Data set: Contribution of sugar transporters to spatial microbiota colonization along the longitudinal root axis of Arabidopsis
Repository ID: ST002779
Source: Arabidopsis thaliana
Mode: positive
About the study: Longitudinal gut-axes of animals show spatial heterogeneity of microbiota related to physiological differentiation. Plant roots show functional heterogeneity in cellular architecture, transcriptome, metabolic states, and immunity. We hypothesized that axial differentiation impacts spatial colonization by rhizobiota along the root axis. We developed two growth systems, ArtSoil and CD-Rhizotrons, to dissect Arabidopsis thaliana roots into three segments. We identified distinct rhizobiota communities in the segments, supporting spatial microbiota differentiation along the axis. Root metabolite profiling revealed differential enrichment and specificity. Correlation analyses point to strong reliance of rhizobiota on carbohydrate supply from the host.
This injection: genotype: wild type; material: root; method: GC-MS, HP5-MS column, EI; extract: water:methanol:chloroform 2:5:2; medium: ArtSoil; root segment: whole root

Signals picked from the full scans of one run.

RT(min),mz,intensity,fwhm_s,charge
14.47,146.082,6.8e4,2,-
14.47,100.056,6.7e4,2,-
14.47,100.022,6.1e4,2,-
14.47,149.056,5.9e4,2,-
14.47,356.154,5.5e4,1,-
14.47,130.052,5.4e4,2,-
14.47,171.080,5.1e4,2,-
14.47,330.151,4.9e4,1,-
14.47,131.042,4.7e4,1,-
14.47,173.069,4.7e4,1,-
14.47,258.111,4.3e4,2,-
14.49,307.159,5.0e4,2,1
14.51,518.246,1.4e5,2,1
14.51,428.195,6.8e4,2,1
14.56,191.093,1.1e5,2,1
14.56,204.102,2.5e5,2,-
14.62,103.058,5.4e4,2,1
14.63,319.161,9.8e5,2,1
14.63,73.048,9.0e5,2,1
14.63,147.067,6.4e5,2,1
14.63,205.109,3.9e5,2,1
14.63,217.109,2.8e5,2,1
14.63,160.080,2.5e5,2,1
14.63,157.069,2.3e5,2,1
14.63,129.073,1.6e5,2,-
14.63,117.037,1.2e5,2,1
14.63,229.109,8.5e4,2,1
14.63,149.056,8.4e4,2,-
14.63,189.078,6.2e4,2,1
14.63,89.042,5.2e4,2,1
14.71,217.105,5.6e4,2,-
14.71,204.102,4.3e4,1,-
14.78,73.047,1.9e5,2,1
14.78,205.109,6.3e4,2,1
14.78,217.108,4.5e4,3,-
14.78,319.161,1.5e5,2,1
14.83,218.104,4.0e4,2,1
14.88,204.101,1.1e5,2,-
14.89,73.047,1.6e5,3,1
14.89,217.108,7.3e4,2,1
14.89,205.106,5.5e4,2,-
14.89,319.159,1.0e5,2,1
14.97,332.132,4.4e5,2,1
14.97,374.139,7.5e4,2,1
14.97,359.118,5.6e4,2,-
14.97,304.135,4.9e4,2,-
14.97,117.037,9.6e4,2,1
14.97,205.107,6.9e4,2,-
14.97,345.138,4.9e4,2,1
14.97,147.067,4.7e5,2,1
14.97,149.054,7.2e4,2,-
14.98,73.047,6.3e5,2,1
14.98,217.107,2.1e5,1,-
14.98,191.092,1.3e5,1,1
14.98,218.113,9.2e4,1,-
14.98,129.072,7.8e4,1,-
14.98,451.219,5.4e4,1,1
14.98,291.127,5.2e4,1,1
14.98,243.118,4.6e4,1,-
14.98,204.100,1.1e5,2,-
14.98,103.057,7.1e4,1,1
14.98,435.189,4.7e4,1,1
15.22,204.101,2.5e5,2,1
15.22,73.047,1.6e5,2,-
15.22,191.093,1.6e5,2,1
15.22,217.108,5.8e4,2,1
15.39,204.101,4.6e4,2,-
15.43,73.047,2.8e5,2,1
15.43,292.136,2.0e5,2,1
15.43,147.067,1.9e5,3,1
15.43,217.108,1.1e5,2,1
15.43,319.160,1.1e5,2,1
15.43,305.143,6.9e4,2,1
15.43,333.140,6.4e4,2,1
15.43,205.108,5.6e4,2,1
15.47,221.086,6.3e4,2,1
15.51,117.038,1.2e6,1,1
15.51,313.259,7.6e5,1,1
15.51,73.047,6.0e5,2,1
15.51,75.027,5.5e5,2,-
15.51,129.038,4.6e5,1,1
15.51,145.069,1.1e5,1,1
15.51,131.052,1.0e5,1,-
15.51,331.269,7.0e4,1,1
15.51,132.060,6.9e4,1,-
15.51,328.282,6.8e4,1,1
15.51,201.132,5.6e4,1,1
15.51,185.101,4.7e4,1,1
15.51,143.053,4.5e4,2,1
15.51,69.070,4.2e4,1,-
15.52,361.171,9.3e4,2,1
15.52,217.108,6.1e4,2,1
15.83,189.088,4.9e4,2,-
15.87,258.121,5.4e5,2,-
15.87,159.069,2.0e5,2,1
15.87,243.097,1.7e5,2,1
15.87,259.120,1.2e5,4,-
15.87,129.058,6.2e4,2,-
15.87,227.067,5.1e4,2,1
15.92,218.110,8.1e4,6,-
15.93,361.170,5.7e4,1,1
15.98,319.160,4.8e4,5,1
15.98,205.108,5.1e4,4,-
15.98,73.047,4.5e5,5,1
15.98,217.109,3.2e5,4,-
15.98,147.067,2.0e5,6,1
15.98,129.071,4.0e4,3,-
15.99,361.171,2.9e5,2,1
15.99,204.101,1.0e5,2,-
15.99,169.069,6.9e4,2,1
15.99,243.124,5.3e4,2,1
15.99,271.120,5.2e4,2,1
16.11,204.101,1.1e5,2,-
16.11,507.230,4.3e4,2,1
16.12,305.145,7.5e5,2,1
16.12,217.110,6.2e5,2,1
16.12,73.048,5.7e5,2,1
16.12,318.153,4.3e5,2,-
16.12,147.067,3.9e5,2,1
16.12,191.093,3.3e5,2,1
16.12,319.156,1.8e5,2,-
16.12,265.113,1.5e5,2,1
16.12,432.204,1.2e5,2,-
16.12,433.208,9.1e4,2,1
16.12,221.086,7.7e4,2,1
16.12,320.154,7.3e4,2,-
16.12,133.048,5.9e4,2,1
16.12,367.163,5.5e4,2,1
16.12,129.072,5.4e4,2,-
16.12,149.055,5.0e4,2,-
16.12,507.231,4.5e4,1,1
16.12,291.129,4.2e4,2,1
16.12,103.058,4.2e4,2,1
16.14,355.072,7.2e4,2,1
16.29,73.047,1.4e5,2,1
16.29,361.171,9.6e4,2,1
16.31,319.159,5.1e4,2,1
16.57,221.086,6.1e4,2,1
16.74,73.047,9.6e4,2,1
16.74,81.070,5.7e4,2,-
16.74,67.055,5.7e4,2,-
16.74,337.259,5.3e4,1,1
16.74,79.051,5.1e4,1,-
16.74,129.038,4.0e4,4,1
16.79,79.050,5.7e4,2,-
16.84,333.141,5.3e4,2,1
16.93,117.038,6.5e5,1,1
16.93,341.291,4.1e5,1,1
16.93,75.027,3.1e5,2,1
16.93,73.047,2.9e5,2,1
16.93,129.038,2.7e5,1,1
16.93,145.069,6.6e4,1,1
16.93,356.314,6.1e4,1,1
16.93,131.057,4.8e4,1,-
16.93,359.301,4.6e4,1,1
16.97,587.199,5.6e4,2,1
16.97,299.075,1.5e5,2,1
16.97,342.153,1.2e5,2,-
16.97,147.067,1.2e5,3,-
16.97,211.003,8.6e4,2,1
16.97,227.034,8.3e4,2,1
16.97,315.106,8.2e4,2,1
16.97,343.156,5.3e4,2,-
16.97,422.121,4.2e4,2,1
17.07,333.140,5.6e4,2,1
17.07,73.047,9.0e4,3,1
17.16,253.102,4.1e4,2,1
17.17,429.093,7.8e4,2,1
17.17,73.047,7.3e4,2,-
17.17,355.073,6.2e4,2,1
17.50,73.047,7.2e4,3,1
17.58,221.086,6.3e4,2,1
17.71,315.104,4.4e4,2,1
17.79,387.146,1.7e5,2,1
17.79,73.047,1.5e5,2,1
17.80,299.074,1.2e5,2,1
17.80,315.104,4.6e4,2,1
18.12,429.092,7.3e4,2,1
18.12,221.085,5.0e4,2,1
18.12,73.047,1.3e5,2,1
18.12,281.053,7.0e4,2,1
18.12,355.072,6.2e4,2,1
18.12,503.111,4.0e4,2,1
18.37,73.047,8.9e4,2,1
18.37,204.101,7.7e4,1,1
18.37,361.171,4.0e4,1,1
18.43,318.153,4.0e4,2,1
18.52,221.086,5.8e4,2,1
18.92,383.373,7.4e4,2,1
18.99,217.108,5.6e4,2,1
18.99,361.170,4.3e4,2,1
18.99,73.047,1.1e5,3,-
19.01,355.073,1.3e5,2,1
19.01,281.053,8.8e4,2,1
19.01,429.092,6.7e4,2,1
19.01,221.086,7.0e4,2,1
19.17,73.047,6.4e4,3,1
19.40,221.086,4.2e4,2,1
19.83,364.335,1.2e5,1,-
19.83,365.329,4.8e4,2,-
19.84,220.108,7.7e4,2,-
19.84,436.195,7.1e4,2,-
19.84,292.132,5.5e4,2,-
19.84,463.222,4.9e4,2,-
19.84,151.037,4.6e4,2,1
19.84,274.119,4.5e4,2,-
19.84,373.171,4.1e4,2,-
19.84,362.176,5.8e6,2,-
19.84,73.048,5.6e6,2,1
19.84,217.110,4.5e6,2,1
19.84,437.209,4.3e6,2,1
19.84,363.172,3.4e6,2,1
19.84,169.070,2.9e6,2,1
19.84,271.122,2.3e6,2,1
19.84,147.068,2.3e6,2,1
19.84,243.126,1.6e6,2,1
19.84,451.223,1.1e6,2,1
19.84,319.161,1.1e6,2,1
19.84,129.073,8.6e5,2,-
19.84,191.094,8.3e5,2,1
19.84,331.161,6.2e5,2,1
19.84,103.058,6.1e5,2,1
19.84,129.038,5.8e5,2,-
19.84,257.105,4.8e5,2,1
19.84,230.117,4.7e5,2,-
19.84,149.054,4.1e5,2,-
19.84,189.078,3.8e5,2,1
19.84,204.101,3.8e5,2,-
19.84,75.036,3.8e5,2,-
19.84,450.215,3.4e5,2,-
19.84,245.114,3.2e5,2,-
19.84,157.069,3.1e5,2,1
19.84,229.110,3.1e5,2,-
19.84,347.155,3.0e5,2,1
19.84,221.088,2.9e5,2,-
19.84,117.038,2.7e5,2,1
19.84,205.107,2.7e5,2,-
19.84,133.015,2.3e5,2,1
19.84,143.054,2.3e5,2,1
19.84,155.077,2.1e5,2,-
19.84,345.141,2.1e5,2,1
19.84,215.094,2.1e5,2,1
19.84,231.111,2.0e5,2,-
19.84,305.145,1.9e5,2,-
19.84,133.047,1.9e5,2,1
19.84,291.129,1.5e5,2,-
19.84,363.416,1.4e5,1,-
19.84,438.386,1.4e5,1,-
19.84,259.115,1.3e5,2,1
19.84,81.034,1.3e5,2,1
19.84,227.129,1.3e5,2,-
19.84,435.192,1.3e5,2,-
19.84,203.091,1.2e5,2,-
19.84,69.034,1.2e5,2,1
19.84,131.044,1.2e5,2,-
19.84,183.052,1.1e5,2,1
19.84,130.067,1.0e5,2,-
19.84,241.109,1.0e5,2,-
19.84,293.142,9.9e4,2,1
19.84,306.149,9.8e4,2,-
19.84,109.030,8.7e4,2,1
19.84,317.146,8.6e4,2,-
19.84,89.042,8.1e4,2,1
19.84,255.091,7.7e4,2,-
19.84,247.117,7.7e4,2,1
19.84,199.080,7.6e4,2,1
19.84,246.113,7.3e4,2,-
19.84,153.073,7.2e4,2,-
19.84,303.162,7.1e4,2,-
19.84,139.058,6.6e4,2,-
19.84,232.110,6.6e4,2,-
19.84,222.088,6.4e4,2,-
19.84,113.042,6.3e4,2,-
19.84,206.105,6.2e4,2,-
19.84,101.042,6.2e4,2,-
19.84,233.104,6.0e4,2,1
19.84,150.052,5.5e4,2,-
19.84,181.069,5.4e4,2,-
19.84,464.228,5.1e4,2,1
19.84,163.089,4.8e4,2,1
19.84,307.149,4.7e4,2,1
19.84,141.072,4.7e4,2,-
19.84,374.178,4.6e4,2,-
19.84,127.058,4.4e4,2,-
19.84,173.063,4.4e4,2,1
19.84,318.150,4.2e4,2,-
19.84,201.105,4.0e4,2,-
19.84,142.078,4.0e4,2,-
19.84,355.074,1.7e5,2,1
19.84,429.093,1.5e5,2,1
19.84,281.054,1.1e5,2,1
19.84,207.036,9.2e4,2,1
19.84,341.022,4.6e4,2,1
20.46,361.170,3.3e5,2,1
20.46,73.047,1.2e5,2,1
20.46,191.093,1.1e5,2,1
20.46,217.107,6.0e4,2,1
20.46,169.069,4.1e4,2,1
20.55,361.170,4.2e4,2,1
20.63,355.072,1.2e5,2,1
20.63,429.092,1.1e5,2,1
20.63,73.047,1.0e5,3,1
20.63,281.053,9.9e4,2,1
20.63,221.086,8.2e4,2,1
20.63,503.111,4.5e4,2,1
20.97,361.171,5.5e4,2,1
20.97,217.107,5.1e4,2,1
21.07,361.172,8.8e4,2,1
21.07,217.108,7.8e4,2,1
21.29,204.101,6.9e4,2,1
21.36,355.072,9.4e4,2,1
21.36,281.053,8.5e4,3,1
21.36,221.086,6.5e4,2,1
21.36,207.034,5.8e4,31,-
21.36,429.092,7.3e4,2,1
21.50,204.102,3.9e5,2,1
21.50,239.093,4.6e4,1,1
21.50,73.047,2.1e5,2,1
21.50,217.108,1.2e5,2,1
21.50,207.039,4.2e4,1,-
21.51,191.093,5.4e4,2,1
21.84,73.047,3.5e5,2,1
21.84,324.161,3.2e5,2,1
21.84,361.172,2.5e5,2,1
21.84,147.067,1.4e5,2,1
21.84,217.102,1.4e5,2,1
21.84,450.215,8.3e4,2,1
21.84,169.069,7.8e4,2,1
21.84,243.125,6.9e4,2,1
21.84,271.121,6.4e4,2,1
21.84,129.072,4.2e4,2,1
21.88,204.102,3.9e5,2,1
21.88,217.108,6.7e4,2,1
21.88,191.093,5.9e4,2,1
22.04,221.087,5.4e4,2,1
22.04,355.074,7.8e4,2,1
22.04,429.094,6.2e4,2,1
22.07,361.173,4.4e5,2,1
22.07,73.047,2.5e5,2,1
22.07,147.067,1.2e5,5,1
22.07,169.069,6.4e4,2,1
22.07,271.121,5.3e4,2,1
22.07,243.125,4.6e4,2,1
22.07,217.107,8.8e4,2,1
22.75,355.073,4.9e4,3,1
22.75,429.092,4.0e4,3,1
23.16,382.362,8.4e4,2,1
23.16,343.338,5.6e4,2,1
23.16,129.073,5.4e4,2,1
23.16,472.413,4.5e4,2,1
23.35,83.086,1.8e5,2,1
23.35,394.364,1.6e5,2,1
23.35,73.047,1.2e5,2,1
23.35,255.213,1.2e5,2,1
23.35,129.074,1.1e5,2,1
23.35,81.070,8.5e4,2,1
23.35,159.118,6.5e4,2,-
23.35,69.070,6.4e4,2,1
23.35,133.102,6.3e4,2,1
23.35,105.071,6.0e4,2,1
23.35,145.102,5.9e4,2,-
23.35,379.340,5.5e4,2,1
23.35,119.086,5.4e4,2,-
23.35,147.116,5.2e4,2,1
23.35,91.055,4.9e4,2,-
23.35,253.197,4.5e4,2,-
23.35,107.086,4.3e4,2,-
23.35,355.339,4.1e4,2,1
23.35,484.415,1.6e5,2,1
23.35,79.052,5.2e4,2,-
23.35,95.086,4.5e4,2,-
23.35,93.070,4.3e4,2,-
23.53,393.165,4.1e4,2,1
23.74,163.149,4.4e4,2,1
23.74,396.380,3.7e5,2,1
23.74,357.355,2.3e5,2,1
23.74,129.074,2.1e5,2,1
23.74,486.431,1.8e5,2,1
23.74,73.047,1.6e5,2,1
23.74,381.356,1.3e5,2,1
23.74,75.027,1.2e5,3,1
23.74,95.086,9.6e4,2,1
23.74,145.102,9.4e4,2,-
23.74,121.102,8.4e4,2,1
23.74,105.071,8.3e4,2,-
23.74,81.070,8.0e4,2,1
23.74,119.086,8.0e4,2,-
23.74,255.213,7.7e4,2,1
23.74,107.086,7.4e4,2,-
23.74,356.347,6.8e4,2,-
23.74,91.055,6.3e4,2,-
23.74,159.118,6.1e4,2,-
23.74,133.102,5.9e4,2,-
23.74,147.117,5.8e4,2,-
23.74,161.133,5.7e4,2,-
23.74,79.052,5.7e4,2,-
23.74,93.070,5.5e4,2,-
23.74,109.102,5.4e4,2,1
23.74,131.086,5.1e4,2,-
23.74,160.125,4.5e4,2,-
23.74,143.088,4.4e4,2,-
23.74,471.407,4.4e4,2,1
23.74,135.117,4.4e4,2,-
23.74,275.276,4.4e4,2,1
23.74,69.070,4.2e4,2,1
23.74,213.165,4.1e4,2,-
24.49,361.170,2.7e5,3,1
24.49,73.047,1.0e5,5,1
24.49,217.107,7.4e4,3,1
24.49,437.205,7.3e4,3,1
24.49,204.100,5.1e4,4,1
